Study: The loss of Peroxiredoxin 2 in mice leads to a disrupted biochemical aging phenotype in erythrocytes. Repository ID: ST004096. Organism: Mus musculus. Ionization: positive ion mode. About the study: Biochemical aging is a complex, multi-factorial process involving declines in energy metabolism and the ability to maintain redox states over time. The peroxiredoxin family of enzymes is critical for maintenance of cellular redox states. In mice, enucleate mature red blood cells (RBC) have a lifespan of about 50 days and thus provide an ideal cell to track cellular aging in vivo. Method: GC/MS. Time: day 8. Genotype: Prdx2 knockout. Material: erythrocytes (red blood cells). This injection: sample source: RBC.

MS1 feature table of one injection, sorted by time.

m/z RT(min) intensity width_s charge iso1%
114.9 4.14 6.5e4 2 - -
96.0 4.14 6.3e4 2 - -
282.3 4.14 6.1e4 2 - -
205.3 4.14 6.6e4 1 - -
191.1 4.15 1.5e5 2 - -
206.4 4.16 1.5e5 3 - -
295.2 4.16 1.4e5 2 1 29
131.3 4.16 8.3e4 6 - -
133.0 4.17 1.0e5 2 - -
96.1 4.18 7.9e4 1 - -
318.2 4.20 1.4e5 1 - -
146.0 4.20 8.2e4 2 - -
193.3 4.20 7.1e4 2 - -
317.5 4.20 6.2e4 1 - -
319.1 4.20 5.9e4 1 - -
221.2 4.20 6.3e4 2 - -
225.2 4.21 1.2e5 2 - -
56.2 4.22 8.5e4 4 - -
70.8 4.22 7.5e4 2 - -
131.0 4.22 1.1e5 1 - -
115.3 4.22 1.0e5 1 - -
100.2 4.22 1.0e5 4 - -
133.0 4.22 7.6e4 4 - -
71.2 4.22 7.3e4 3 - -
114.8 4.22 2.3e5 1 - -
58.1 4.22 1.6e5 1 - -
100.0 4.22 8.0e4 5 - -
130.0 4.22 7.2e4 1 - -
189.2 4.22 6.3e4 5 - -
193.1 4.24 1.1e5 1 - -
66.3 4.24 8.6e4 2 - -
187.3 4.24 6.5e4 3 - -
128.3 4.25 7.1e4 1 - -
146.2 4.25 7.0e4 3 - -
221.3 4.27 5.9e4 1 - -
206.1 4.28 6.8e4 1 - -
69.9 4.28 8.9e4 2 - -
281.9 4.28 7.6e4 2 - -
71.5 4.29 7.3e4 2 - -
170.0 4.29 8.6e4 2 - -
